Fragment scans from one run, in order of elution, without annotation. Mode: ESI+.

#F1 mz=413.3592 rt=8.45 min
95.0865 Th, 19
107.0861 Th, 10
109.0640 Th, 9
109.0988 Th, 10
121.0971 Th, 11
123.1171 Th, 15
131.0844 Th, 15
133.0784 Th, 10
133.0990 Th, 10
135.0782 Th, 13
135.1159 Th, 13
142.0741 Th, 12
145.1027 Th, 10
147.1145 Th, 11
158.9082 Th, 10
161.1315 Th, 15
177.0882 Th, 67
179.1432 Th, 15
185.1305 Th, 11
187.1464 Th, 18
191.1403 Th, 19
201.1131 Th, 13
213.1646 Th, 15
217.1580 Th, 12
226.1828 Th, 9
231.1711 Th, 11
233.1835 Th, 11
241.1964 Th, 10
273.2546 Th, 13
301.1222 Th, 10
301.1440 Th, 11
302.1446 Th, 10
358.3104 Th, 9
395.3641 Th, 100
396.3678 Th, 39
411.3604 Th, 37

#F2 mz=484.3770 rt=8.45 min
99.0438 Th, 11
101.0579 Th, 6
105.0651 Th, 6
107.0827 Th, 12
109.0629 Th, 5
125.0565 Th, 7
129.0521 Th, 10
131.0472 Th, 6
133.1005 Th, 27
134.1009 Th, 7
137.0594 Th, 6
141.1110 Th, 6
144.0308 Th, 6
151.1150 Th, 8
157.0983 Th, 6
165.1196 Th, 6
166.0928 Th, 6
175.1079 Th, 14
183.2081 Th, 7
193.1172 Th, 26
194.1226 Th, 11
195.1372 Th, 6
211.1319 Th, 100
212.1320 Th, 12
213.1382 Th, 13
231.0419 Th, 7
277.2150 Th, 7
283.1786 Th, 8
284.1665 Th, 6
302.2863 Th, 6
321.3011 Th, 7
328.2231 Th, 6
414.2569 Th, 6
423.3789 Th, 6
424.3654 Th, 6
482.3739 Th, 6

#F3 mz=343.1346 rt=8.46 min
105.0319 Th, 50
107.0388 Th, 5
160.9069 Th, 5
162.8039 Th, 5
163.0741 Th, 100
164.0740 Th, 12
227.0807 Th, 5
304.2252 Th, 5
309.1989 Th, 5
327.0725 Th, 8
341.2652 Th, 4
341.2935 Th, 5
341.3549 Th, 4

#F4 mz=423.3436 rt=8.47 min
91.0526 Th, 10
105.0685 Th, 9
107.0845 Th, 11
109.0994 Th, 20
119.0845 Th, 11
121.0987 Th, 26
123.1165 Th, 14
131.0813 Th, 10
133.0991 Th, 16
135.1155 Th, 16
137.1321 Th, 15
147.1118 Th, 13
161.1297 Th, 11
163.1442 Th, 10
175.1461 Th, 12
177.1297 Th, 11
189.1680 Th, 12
191.1391 Th, 11
193.1574 Th, 9
201.1601 Th, 12
203.1749 Th, 9
205.1931 Th, 45
217.1944 Th, 37
218.1954 Th, 10
219.1721 Th, 31
220.1753 Th, 11
241.1946 Th, 16
245.2216 Th, 21
259.2004 Th, 12
259.2357 Th, 9
273.2132 Th, 13
285.2189 Th, 12
327.2670 Th, 100
328.2641 Th, 27
339.2649 Th, 35
340.2661 Th, 14

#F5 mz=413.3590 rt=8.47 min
91.0521 Th, 26
105.0672 Th, 28
106.0708 Th, 13
107.0831 Th, 13
109.1021 Th, 13
115.0513 Th, 13
119.0814 Th, 21
121.0996 Th, 13
128.0603 Th, 12
129.0676 Th, 12
131.0850 Th, 12
132.0879 Th, 14
133.1006 Th, 34
135.1160 Th, 13
144.0929 Th, 15
145.0984 Th, 33
147.1174 Th, 13
149.1312 Th, 13
159.1149 Th, 42
160.1187 Th, 16
161.1286 Th, 11
163.1099 Th, 13
175.1476 Th, 14
177.0896 Th, 12
177.1249 Th, 23
187.1449 Th, 31
191.1441 Th, 12
205.1609 Th, 14
255.2083 Th, 13
283.2376 Th, 13
297.2566 Th, 16
353.3156 Th, 15
395.3639 Th, 100
396.3670 Th, 49
411.3181 Th, 13
411.3595 Th, 81

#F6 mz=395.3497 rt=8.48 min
95.0844 Th, 24
105.0682 Th, 56
107.0833 Th, 34
115.0535 Th, 35
117.0691 Th, 18
119.0829 Th, 24
129.0667 Th, 25
130.0750 Th, 23
131.0858 Th, 28
132.0899 Th, 22
133.0993 Th, 70
134.1026 Th, 31
144.0915 Th, 19
145.0998 Th, 64
146.1034 Th, 18
147.1144 Th, 69
157.0987 Th, 46
159.1157 Th, 100
160.1173 Th, 20
161.1302 Th, 17
165.1642 Th, 20
171.1115 Th, 17
173.1293 Th, 53
185.1317 Th, 17
187.1439 Th, 25
201.1609 Th, 29
213.1617 Th, 34
215.1763 Th, 24
241.1917 Th, 42
255.2054 Th, 55
275.2716 Th, 26
287.2709 Th, 17
289.2848 Th, 26
297.2560 Th, 29
301.2834 Th, 20
377.3217 Th, 17

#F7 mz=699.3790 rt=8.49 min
97.0658 Th, 52
105.0307 Th, 35
111.0454 Th, 33
121.0986 Th, 33
122.0664 Th, 35
129.0543 Th, 35
163.0754 Th, 35
175.0739 Th, 33
177.0903 Th, 100
178.0883 Th, 35
205.0869 Th, 35
217.2048 Th, 38
245.1414 Th, 35
285.2701 Th, 33
305.1795 Th, 33
309.1902 Th, 40
337.1015 Th, 37
355.2841 Th, 60
377.1952 Th, 50
378.1959 Th, 40
389.1833 Th, 35
397.2307 Th, 37
400.1712 Th, 37
414.3742 Th, 60
417.2242 Th, 35
423.1948 Th, 42
441.3516 Th, 38
546.2277 Th, 43
563.9189 Th, 35
631.4838 Th, 35
665.4577 Th, 35
696.6068 Th, 48
696.7136 Th, 52
696.9112 Th, 38
697.3889 Th, 38
697.4257 Th, 60

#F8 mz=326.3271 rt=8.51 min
103.0754 Th, 56
127.1125 Th, 56
151.0529 Th, 56
153.0042 Th, 56
295.1903 Th, 56
324.1261 Th, 100

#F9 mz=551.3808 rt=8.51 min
107.0496 Th, 23
115.0754 Th, 25
115.1122 Th, 30
125.0916 Th, 30
127.1439 Th, 20
163.0805 Th, 23
173.1519 Th, 27
174.1523 Th, 27
175.1285 Th, 39
214.1545 Th, 38
231.1900 Th, 48
233.1736 Th, 23
239.2380 Th, 30
243.1703 Th, 42
269.7124 Th, 37
272.1921 Th, 38
277.2118 Th, 46
289.2283 Th, 20
295.2254 Th, 49
319.2480 Th, 23
330.7396 Th, 27
424.3269 Th, 25
513.3788 Th, 20
533.4532 Th, 42
539.9043 Th, 48
540.4092 Th, 84
540.9150 Th, 33
541.4085 Th, 29
542.3887 Th, 59
542.8945 Th, 27
545.7305 Th, 25
548.4210 Th, 89
548.9276 Th, 100
549.3826 Th, 40
549.4285 Th, 44

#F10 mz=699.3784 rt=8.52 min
105.0317 Th, 52
106.0373 Th, 54
113.1334 Th, 36
123.0413 Th, 45
145.1064 Th, 36
149.1324 Th, 37
156.0936 Th, 33
160.0429 Th, 34
163.0770 Th, 82
167.1063 Th, 36
177.0885 Th, 100
178.0921 Th, 36
179.0952 Th, 33
209.1641 Th, 36
233.1636 Th, 37
239.1426 Th, 34
241.1514 Th, 33
244.1492 Th, 36
263.1248 Th, 34
270.1631 Th, 37
282.2792 Th, 34
337.1020 Th, 48
338.1046 Th, 36
343.1555 Th, 45
347.2201 Th, 36
351.1097 Th, 46
359.2554 Th, 40
361.2252 Th, 33
371.1011 Th, 34
407.2977 Th, 55
409.2339 Th, 37
508.2247 Th, 34
540.4485 Th, 52
637.2972 Th, 39
661.5211 Th, 42
697.4633 Th, 40

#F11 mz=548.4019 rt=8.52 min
115.1086 Th, 28
117.0889 Th, 16
161.1313 Th, 17
164.9238 Th, 15
173.1136 Th, 27
191.1776 Th, 15
266.1378 Th, 25
269.7107 Th, 15
277.2138 Th, 24
289.2495 Th, 15
295.2277 Th, 32
299.2484 Th, 15
313.2393 Th, 15
359.2554 Th, 17
370.2590 Th, 15
385.8055 Th, 17
388.2697 Th, 15
463.3449 Th, 15
465.2968 Th, 15
498.9448 Th, 18
503.4669 Th, 15
528.6032 Th, 15
529.4263 Th, 17
534.5485 Th, 17
539.9112 Th, 100
540.3421 Th, 15
540.4126 Th, 88
540.9123 Th, 39
541.4194 Th, 23
542.8858 Th, 38
543.3804 Th, 17
543.8787 Th, 15

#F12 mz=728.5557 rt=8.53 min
97.0266 Th, 7
109.0619 Th, 6
117.0891 Th, 8
138.0924 Th, 6
140.0289 Th, 6
141.1132 Th, 6
163.1109 Th, 6
181.1176 Th, 10
183.0976 Th, 9
227.1231 Th, 15
254.1343 Th, 6
271.0985 Th, 7
316.1649 Th, 6
337.1021 Th, 100
338.1086 Th, 14
339.1054 Th, 9
353.2140 Th, 6
361.7392 Th, 7
365.1312 Th, 12
395.7922 Th, 6
413.2536 Th, 8
453.2451 Th, 15
454.2478 Th, 18
459.2695 Th, 9
483.3588 Th, 7
484.3673 Th, 7
522.3842 Th, 12
633.4884 Th, 6
667.4846 Th, 7
691.4791 Th, 7
709.4907 Th, 9
710.4754 Th, 10
711.5623 Th, 23
712.5609 Th, 11
725.4843 Th, 6
726.5145 Th, 8

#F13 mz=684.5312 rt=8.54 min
117.0872 Th, 17
133.0833 Th, 17
175.1003 Th, 12
199.1176 Th, 12
214.1564 Th, 14
221.1369 Th, 21
244.1616 Th, 13
264.1998 Th, 12
265.1660 Th, 13
275.1946 Th, 12
295.2278 Th, 16
299.2557 Th, 12
308.2329 Th, 12
337.0993 Th, 28
338.1086 Th, 12
339.1052 Th, 25
351.2405 Th, 12
355.2233 Th, 13
355.2834 Th, 33
365.1307 Th, 35
366.1374 Th, 27
367.1398 Th, 13
378.2513 Th, 12
387.2322 Th, 12
395.2404 Th, 12
406.3232 Th, 13
423.3589 Th, 15
455.3367 Th, 12
569.3136 Th, 12
579.4745 Th, 16
631.4797 Th, 15
649.4588 Th, 15
667.5316 Th, 100
668.5280 Th, 31
681.4223 Th, 15
681.4907 Th, 14

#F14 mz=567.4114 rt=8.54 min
106.0618 Th, 5
109.0910 Th, 8
133.1012 Th, 5
147.0383 Th, 6
147.1120 Th, 13
155.1041 Th, 5
157.1037 Th, 6
163.0703 Th, 5
167.1037 Th, 6
174.1275 Th, 6
175.1076 Th, 20
185.0911 Th, 8
192.1373 Th, 6
196.1020 Th, 6
202.1179 Th, 10
203.1099 Th, 5
220.1327 Th, 7
237.2095 Th, 6
248.1259 Th, 32
249.1251 Th, 16
254.1057 Th, 6
266.1363 Th, 100
267.1387 Th, 19
277.1830 Th, 7
279.1513 Th, 6
311.2175 Th, 5
328.2877 Th, 5
366.1389 Th, 6
378.2615 Th, 32
379.2594 Th, 11
439.8167 Th, 5
528.4980 Th, 6
547.3802 Th, 8
552.4154 Th, 5
553.4463 Th, 6
565.4204 Th, 7

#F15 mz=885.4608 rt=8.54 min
105.0325 Th, 53
121.0973 Th, 36
123.0369 Th, 45
141.1132 Th, 29
177.0884 Th, 100
178.0972 Th, 31
183.0954 Th, 35
201.1105 Th, 29
227.0835 Th, 29
232.1901 Th, 31
309.1341 Th, 31
342.2704 Th, 38
356.0669 Th, 29
377.1964 Th, 46
399.1642 Th, 49
405.3219 Th, 32
503.3554 Th, 29
509.3098 Th, 55
510.3150 Th, 60
543.4244 Th, 37
545.2448 Th, 51
546.2350 Th, 54
563.3446 Th, 37
572.3840 Th, 53
573.3926 Th, 45
599.2797 Th, 36
682.7857 Th, 32
745.3375 Th, 44
763.4557 Th, 80
764.4469 Th, 44
881.5543 Th, 63
881.6886 Th, 31
882.5461 Th, 50
882.5862 Th, 53
883.5510 Th, 40
883.6882 Th, 47

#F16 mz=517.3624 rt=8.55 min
105.0316 Th, 82
123.0435 Th, 20
177.0901 Th, 100
178.0976 Th, 12
194.1302 Th, 23
197.1418 Th, 20
233.1068 Th, 34
261.1470 Th, 34
321.1690 Th, 22
325.3118 Th, 23
329.2249 Th, 29
361.2553 Th, 19
365.1291 Th, 33
377.1954 Th, 26
475.3211 Th, 18
482.3734 Th, 18
499.4067 Th, 13
515.3220 Th, 53
515.3641 Th, 36

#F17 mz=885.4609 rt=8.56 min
105.0309 Th, 33
111.0412 Th, 26
115.1150 Th, 16
117.0859 Th, 16
123.0798 Th, 15
177.0880 Th, 100
202.1208 Th, 23
205.0783 Th, 14
255.1541 Th, 22
266.1393 Th, 16
277.1752 Th, 14
341.2675 Th, 15
342.2702 Th, 14
345.1214 Th, 28
377.1917 Th, 18
378.1974 Th, 21
386.2471 Th, 24
423.1977 Th, 19
458.0604 Th, 15
460.2587 Th, 19
509.3078 Th, 26
510.3022 Th, 33
545.2349 Th, 37
547.2380 Th, 26
563.3553 Th, 40
572.3942 Th, 65
573.3961 Th, 26
577.0773 Th, 15
742.4869 Th, 21
745.3344 Th, 26
746.3450 Th, 17
763.4670 Th, 21
850.5332 Th, 14
882.5414 Th, 45
882.8170 Th, 16
883.5411 Th, 16

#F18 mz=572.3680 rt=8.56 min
111.0789 Th, 44
115.0361 Th, 39
119.0821 Th, 49
121.0646 Th, 32
122.0554 Th, 44
143.0827 Th, 37
161.1163 Th, 39
168.0561 Th, 49
175.1081 Th, 32
196.1355 Th, 36
202.1139 Th, 37
221.1429 Th, 37
230.1076 Th, 39
239.0504 Th, 37
249.1279 Th, 32
250.1472 Th, 42
255.1274 Th, 39
255.2068 Th, 34
257.9391 Th, 36
267.1398 Th, 100
268.1393 Th, 39
271.1444 Th, 39
273.1451 Th, 34
286.6990 Th, 37
289.1178 Th, 32
337.0996 Th, 34
366.1472 Th, 37
367.3370 Th, 32
441.2065 Th, 46
453.9889 Th, 56
461.2744 Th, 41
509.9924 Th, 34
535.4040 Th, 32
537.4152 Th, 39
543.9670 Th, 32
570.4549 Th, 58

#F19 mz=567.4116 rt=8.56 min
124.1133 Th, 7
157.0973 Th, 9
159.1163 Th, 9
160.8111 Th, 6
168.1025 Th, 5
175.1084 Th, 15
175.1291 Th, 5
193.1261 Th, 6
194.1181 Th, 6
199.1457 Th, 5
202.1206 Th, 19
203.1230 Th, 9
204.1001 Th, 7
220.1332 Th, 6
221.1132 Th, 5
223.1134 Th, 5
248.1253 Th, 45
249.1294 Th, 10
250.1346 Th, 6
266.1358 Th, 100
267.1399 Th, 23
268.1442 Th, 5
307.2007 Th, 6
309.2706 Th, 6
313.2658 Th, 5
340.1986 Th, 7
365.1240 Th, 5
378.2599 Th, 28
379.2633 Th, 11
380.2710 Th, 7
429.2448 Th, 8
490.3818 Th, 7
491.3799 Th, 8
549.4094 Th, 9
565.3959 Th, 12
565.4305 Th, 6

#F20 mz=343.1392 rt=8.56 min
105.0313 Th, 37
106.0371 Th, 4
123.0436 Th, 4
123.9406 Th, 6
125.0964 Th, 5
163.0730 Th, 100
164.0757 Th, 22
216.9148 Th, 4
228.0944 Th, 6
230.1558 Th, 4
327.0822 Th, 4
341.1417 Th, 5
341.2005 Th, 4
341.2577 Th, 3

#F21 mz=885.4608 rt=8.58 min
105.0322 Th, 36
111.0440 Th, 23
123.0414 Th, 16
177.0891 Th, 100
178.0955 Th, 19
179.0980 Th, 11
201.1119 Th, 12
255.1569 Th, 13
341.2667 Th, 45
342.2655 Th, 12
345.1260 Th, 16
369.1458 Th, 15
377.1971 Th, 21
378.1933 Th, 12
383.2133 Th, 10
399.1736 Th, 12
417.1840 Th, 11
423.1933 Th, 25
424.2078 Th, 10
509.3077 Th, 28
542.3702 Th, 14
545.2285 Th, 50
546.2429 Th, 21
563.3568 Th, 28
564.3557 Th, 17
572.3845 Th, 10
599.2804 Th, 48
600.2832 Th, 13
709.4089 Th, 21
710.3986 Th, 19
745.3362 Th, 39
763.4599 Th, 15
764.4695 Th, 27
881.5414 Th, 46
882.5510 Th, 24
883.5486 Th, 13

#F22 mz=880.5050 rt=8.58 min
105.0322 Th, 23
111.0422 Th, 18
129.0527 Th, 17
177.0881 Th, 100
178.0900 Th, 9
183.0998 Th, 6
201.1125 Th, 8
233.1729 Th, 4
255.1571 Th, 18
341.2677 Th, 40
342.2668 Th, 16
343.2759 Th, 4
345.1294 Th, 6
353.2404 Th, 4
377.1924 Th, 23
378.1980 Th, 10
399.1765 Th, 9
509.3028 Th, 10
541.3684 Th, 13
542.3829 Th, 6
545.2313 Th, 11
563.3430 Th, 8
577.2968 Th, 8
578.3093 Th, 6
599.2795 Th, 9
599.3391 Th, 4
705.3388 Th, 5
723.3553 Th, 7
741.4744 Th, 10
745.3387 Th, 8
763.4554 Th, 10
763.5087 Th, 4
863.5009 Th, 10
864.5107 Th, 5
865.5100 Th, 6
878.6417 Th, 7

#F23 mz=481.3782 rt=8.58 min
93.0554 Th, 8
105.0692 Th, 7
107.0861 Th, 8
113.1322 Th, 9
121.0985 Th, 14
123.0392 Th, 7
141.1129 Th, 24
146.0949 Th, 7
148.1132 Th, 8
149.0903 Th, 9
150.1234 Th, 8
151.0628 Th, 8
152.0687 Th, 9
185.1129 Th, 8
194.1128 Th, 7
194.1319 Th, 9
204.1030 Th, 8
222.1098 Th, 100
223.1154 Th, 7
224.1243 Th, 7
240.1202 Th, 36
241.1250 Th, 13
291.2007 Th, 7
313.0513 Th, 7
334.2285 Th, 16
337.1187 Th, 7
338.1008 Th, 7
352.2532 Th, 20
371.0861 Th, 8
437.3397 Th, 8
448.3808 Th, 7
449.3960 Th, 8
453.3327 Th, 7
464.3806 Th, 11
465.3849 Th, 7
479.3699 Th, 28

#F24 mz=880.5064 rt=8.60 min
101.0594 Th, 8
105.0313 Th, 32
111.0424 Th, 18
129.0508 Th, 13
146.0853 Th, 5
173.0594 Th, 5
177.0891 Th, 100
178.0914 Th, 23
183.1007 Th, 13
201.1102 Th, 28
255.1584 Th, 16
341.2650 Th, 97
342.2692 Th, 17
377.1940 Th, 37
378.2009 Th, 9
399.1732 Th, 9
401.2163 Th, 7
417.1940 Th, 6
509.3069 Th, 6
541.3706 Th, 35
542.3740 Th, 10
545.2307 Th, 19
563.3493 Th, 8
577.2966 Th, 16
578.3029 Th, 10
579.3102 Th, 10
599.2786 Th, 9
623.3192 Th, 6
709.4167 Th, 5
723.3608 Th, 6
741.4744 Th, 10
745.3467 Th, 15
763.4623 Th, 13
863.5171 Th, 15
864.5096 Th, 11
866.5364 Th, 5

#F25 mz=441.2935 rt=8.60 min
105.0630 Th, 10
111.1146 Th, 9
122.1059 Th, 9
125.1276 Th, 10
126.0679 Th, 9
131.0859 Th, 9
137.1293 Th, 12
150.9797 Th, 9
165.1180 Th, 11
175.0127 Th, 100
176.0305 Th, 10
193.0227 Th, 6
204.1825 Th, 9
205.0983 Th, 10
238.1937 Th, 11
273.0302 Th, 9
283.2255 Th, 8
299.2384 Th, 8
304.2703 Th, 8
312.2849 Th, 9
335.0807 Th, 9
344.2592 Th, 8
422.3507 Th, 7
425.3436 Th, 10
425.3751 Th, 14
439.2932 Th, 7
441.2951 Th, 7

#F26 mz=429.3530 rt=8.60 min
96.0889 Th, 23
105.0692 Th, 45
107.0481 Th, 28
115.0562 Th, 23
121.0669 Th, 29
125.0565 Th, 28
131.0859 Th, 31
133.0990 Th, 31
135.0811 Th, 34
153.0190 Th, 24
157.0974 Th, 25
158.1022 Th, 26
169.0939 Th, 29
171.1104 Th, 24
175.0161 Th, 26
175.1064 Th, 24
189.1188 Th, 28
191.0843 Th, 25
192.1769 Th, 23
199.1458 Th, 23
257.1852 Th, 37
269.1838 Th, 24
269.2230 Th, 26
273.2274 Th, 28
295.2565 Th, 29
309.2678 Th, 28
323.1677 Th, 31
346.3207 Th, 24
349.1198 Th, 25
353.2951 Th, 28
367.3233 Th, 24
409.3484 Th, 29
411.3564 Th, 100
413.3731 Th, 31
426.3319 Th, 31
427.3557 Th, 24

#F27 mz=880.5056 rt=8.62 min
101.0591 Th, 12
105.0314 Th, 27
111.0421 Th, 13
129.0508 Th, 11
177.0894 Th, 100
178.0921 Th, 13
183.0977 Th, 7
201.1085 Th, 17
205.0841 Th, 6
255.1580 Th, 18
273.1701 Th, 7
341.2664 Th, 55
342.2697 Th, 27
343.2825 Th, 6
377.1915 Th, 31
378.1970 Th, 6
401.2223 Th, 7
451.3541 Th, 45
452.3563 Th, 9
453.3666 Th, 6
469.3642 Th, 13
470.3609 Th, 8
509.2971 Th, 11
541.3698 Th, 22
542.3755 Th, 12
543.3979 Th, 6
545.2344 Th, 13
563.3431 Th, 7
577.2952 Th, 21
578.3069 Th, 8
705.3444 Th, 6
741.4727 Th, 10
743.4973 Th, 6
763.4578 Th, 8
863.5170 Th, 18
878.6105 Th, 7

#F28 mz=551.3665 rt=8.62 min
90.9938 Th, 9
105.0345 Th, 9
107.0484 Th, 10
113.0764 Th, 10
133.0841 Th, 24
173.1562 Th, 10
177.0895 Th, 11
177.1102 Th, 15
195.1275 Th, 19
199.0560 Th, 9
205.0955 Th, 9
209.1434 Th, 10
221.1386 Th, 10
228.9781 Th, 9
261.1840 Th, 9
269.7126 Th, 10
275.1731 Th, 10
277.2183 Th, 14
283.1753 Th, 14
312.2946 Th, 11
313.1956 Th, 10
403.1318 Th, 11
413.8605 Th, 11
471.9941 Th, 10
473.2000 Th, 10
500.2739 Th, 10
511.4169 Th, 11
513.2800 Th, 10
527.9776 Th, 11
528.9740 Th, 10
533.4719 Th, 10
535.4526 Th, 100
536.4596 Th, 55
537.4111 Th, 11
549.3082 Th, 15
549.3506 Th, 18

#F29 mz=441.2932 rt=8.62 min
112.0934 Th, 9
117.0687 Th, 8
139.1107 Th, 8
141.1677 Th, 9
145.0970 Th, 16
157.0017 Th, 7
158.1048 Th, 7
175.0130 Th, 100
176.0180 Th, 13
177.0154 Th, 7
177.0869 Th, 8
177.1094 Th, 6
185.1210 Th, 7
193.0265 Th, 8
228.1395 Th, 8
239.1551 Th, 8
274.0759 Th, 7
295.0607 Th, 9
305.2664 Th, 8
315.1690 Th, 8
316.1758 Th, 7
320.1511 Th, 10
396.1368 Th, 7
405.3364 Th, 7
405.4042 Th, 7
407.3462 Th, 10
421.4019 Th, 7
427.3523 Th, 7
438.3920 Th, 5

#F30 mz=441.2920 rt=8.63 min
95.0491 Th, 4
111.0811 Th, 4
124.1156 Th, 4
127.0722 Th, 5
131.0108 Th, 5
175.0132 Th, 100
176.0143 Th, 9
193.0209 Th, 4
195.1206 Th, 6
199.1486 Th, 7
226.1708 Th, 5
239.1491 Th, 4
261.9621 Th, 5
299.1662 Th, 4
301.1537 Th, 13
309.2777 Th, 5
315.1727 Th, 5
342.2922 Th, 4
375.2147 Th, 7
421.3401 Th, 7
421.3890 Th, 6
424.3578 Th, 3
439.2835 Th, 6

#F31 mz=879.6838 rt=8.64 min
101.0568 Th, 12
106.0312 Th, 7
111.0427 Th, 13
117.0859 Th, 7
121.0275 Th, 7
144.0643 Th, 7
164.1130 Th, 7
177.0886 Th, 44
178.1043 Th, 10
201.1085 Th, 14
206.1047 Th, 7
231.2007 Th, 7
241.1485 Th, 10
268.1541 Th, 9
337.1056 Th, 7
341.2646 Th, 29
342.2689 Th, 9
365.1335 Th, 10
366.1344 Th, 15
377.1930 Th, 12
378.1941 Th, 9
387.2560 Th, 10
411.3606 Th, 7
441.3098 Th, 7
451.3527 Th, 100
452.3546 Th, 39
463.2965 Th, 8
469.3590 Th, 43
470.3723 Th, 10
534.3759 Th, 8
541.3702 Th, 14
564.3960 Th, 7
577.2953 Th, 22
741.4580 Th, 7
745.3486 Th, 7
863.5013 Th, 8

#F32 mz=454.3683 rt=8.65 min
95.0840 Th, 8
98.0949 Th, 4
107.0829 Th, 5
107.9581 Th, 4
109.0599 Th, 4
111.0413 Th, 4
123.0811 Th, 4
151.1483 Th, 5
159.0762 Th, 5
159.1138 Th, 4
171.1151 Th, 4
174.9056 Th, 4
175.0144 Th, 17
176.0170 Th, 4
176.1040 Th, 4
178.1190 Th, 4
179.1060 Th, 4
180.1052 Th, 6
196.1331 Th, 4
201.0864 Th, 6
264.2518 Th, 5
264.9245 Th, 4
304.9365 Th, 4
337.8560 Th, 4
347.1056 Th, 5
356.3123 Th, 4
392.1700 Th, 4
392.9972 Th, 4
406.3608 Th, 10
435.3173 Th, 4
436.3751 Th, 100
437.3784 Th, 35
438.3770 Th, 5
441.3135 Th, 7
451.3411 Th, 6
451.4270 Th, 4

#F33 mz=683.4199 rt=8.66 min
105.0305 Th, 13
107.0840 Th, 16
109.1014 Th, 17
111.0119 Th, 13
111.0778 Th, 15
134.0710 Th, 14
159.0411 Th, 18
177.0880 Th, 16
179.1565 Th, 21
209.1154 Th, 14
234.0749 Th, 15
235.1657 Th, 17
262.0973 Th, 15
263.1864 Th, 15
293.1820 Th, 16
313.2730 Th, 14
337.1042 Th, 61
338.1050 Th, 31
339.1141 Th, 15
362.2351 Th, 17
365.1371 Th, 88
366.1366 Th, 100
367.1381 Th, 33
368.1446 Th, 21
376.3054 Th, 19
402.2285 Th, 15
415.0788 Th, 15
425.3654 Th, 14
509.3777 Th, 19
547.3855 Th, 15
589.1711 Th, 18
635.4771 Th, 15
645.5483 Th, 14
657.4301 Th, 15
667.5129 Th, 14
680.4407 Th, 29

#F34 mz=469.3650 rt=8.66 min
112.1165 Th, 78
130.1589 Th, 100
171.0644 Th, 74
175.0146 Th, 52
201.1626 Th, 89
267.2628 Th, 93
296.0348 Th, 85
333.1219 Th, 70
375.3359 Th, 74
384.1052 Th, 93
399.2452 Th, 74
422.3610 Th, 70
437.3730 Th, 74
451.3625 Th, 59
466.3640 Th, 48
467.4095 Th, 100

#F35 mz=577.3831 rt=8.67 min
95.0781 Th, 14
112.0891 Th, 17
115.1104 Th, 41
116.1155 Th, 14
117.0850 Th, 15
141.1081 Th, 14
155.1785 Th, 17
173.1508 Th, 100
175.1294 Th, 16
185.1274 Th, 16
214.1478 Th, 24
231.1920 Th, 48
232.1781 Th, 17
233.1755 Th, 15
234.1758 Th, 17
243.2152 Th, 17
253.2858 Th, 16
269.7158 Th, 14
279.2312 Th, 25
289.2362 Th, 15
298.7289 Th, 29
301.2191 Th, 16
337.0979 Th, 14
337.2933 Th, 17
338.3225 Th, 16
341.2609 Th, 16
347.2794 Th, 14
405.3172 Th, 45
414.8155 Th, 14
483.7414 Th, 14
559.4963 Th, 14
560.5106 Th, 15
568.9536 Th, 24
569.4272 Th, 17
571.4168 Th, 13
575.4158 Th, 15

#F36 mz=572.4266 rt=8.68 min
97.1011 Th, 5
98.1048 Th, 6
101.0673 Th, 7
109.1014 Th, 5
111.0422 Th, 6
157.1188 Th, 6
165.9212 Th, 6
173.1556 Th, 10
173.9184 Th, 5
179.1379 Th, 6
187.1499 Th, 7
201.1109 Th, 20
202.1156 Th, 9
203.1781 Th, 5
214.1497 Th, 6
226.9608 Th, 6
232.1963 Th, 6
241.1947 Th, 5
265.2513 Th, 13
273.1662 Th, 28
283.2690 Th, 8
337.1040 Th, 8
337.3062 Th, 100
338.3119 Th, 19
356.3246 Th, 8
384.3350 Th, 5
385.2164 Th, 5
409.3187 Th, 7
465.3549 Th, 20
465.4171 Th, 5
466.3621 Th, 6
537.4158 Th, 15
538.4130 Th, 6
558.4368 Th, 6
570.4415 Th, 8
572.4188 Th, 7

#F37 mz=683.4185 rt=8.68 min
117.0881 Th, 12
119.0886 Th, 13
137.1246 Th, 9
151.1092 Th, 10
177.0914 Th, 18
213.1104 Th, 10
224.1422 Th, 10
243.1625 Th, 10
252.1258 Th, 9
269.1479 Th, 11
299.7441 Th, 11
301.1570 Th, 9
301.7128 Th, 10
313.2905 Th, 10
323.2391 Th, 9
337.1042 Th, 40
338.1047 Th, 35
339.1051 Th, 19
340.3505 Th, 16
365.1348 Th, 65
366.1374 Th, 100
367.1384 Th, 19
368.1451 Th, 10
377.1909 Th, 14
392.3352 Th, 12
503.3469 Th, 13
575.8793 Th, 10
638.4927 Th, 15
647.4865 Th, 11
649.4863 Th, 12
650.4941 Th, 10
676.0234 Th, 11
679.4318 Th, 12
680.5004 Th, 10
681.4244 Th, 11
681.5441 Th, 18

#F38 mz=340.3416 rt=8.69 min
94.0805 Th, 3
105.0318 Th, 34
132.0802 Th, 3
163.0740 Th, 100
184.9939 Th, 3
338.1063 Th, 45
338.3451 Th, 4

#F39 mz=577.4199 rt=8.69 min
117.0880 Th, 18
157.1213 Th, 12
173.1540 Th, 29
227.1963 Th, 12
233.1687 Th, 22
243.1706 Th, 22
247.1407 Th, 13
261.1021 Th, 13
269.7159 Th, 25
270.2220 Th, 13
309.2147 Th, 14
313.1532 Th, 22
330.2387 Th, 25
337.1002 Th, 23
365.1289 Th, 19
367.2927 Th, 15
387.2544 Th, 12
395.3061 Th, 13
560.4682 Th, 14
561.5163 Th, 14
563.4036 Th, 15
568.9308 Th, 77
569.4316 Th, 100
569.9209 Th, 22
569.9609 Th, 25
570.4407 Th, 15
571.4086 Th, 25
571.9011 Th, 30
574.4263 Th, 14
575.3903 Th, 16
575.4144 Th, 16

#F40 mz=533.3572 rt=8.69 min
95.0859 Th, 12
102.1269 Th, 11
111.0433 Th, 11
112.0870 Th, 12
125.0965 Th, 10
144.0881 Th, 12
154.0685 Th, 10
193.1068 Th, 12
194.0971 Th, 10
261.1357 Th, 11
263.0992 Th, 10
311.1826 Th, 10
365.1355 Th, 12
408.1972 Th, 11
465.1812 Th, 10
466.4385 Th, 11
488.3349 Th, 12
530.3583 Th, 10
530.4564 Th, 10
531.3752 Th, 100
531.4890 Th, 12

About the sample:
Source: Homo sapiens
Acquired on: maXis
Material: skin swab
Title: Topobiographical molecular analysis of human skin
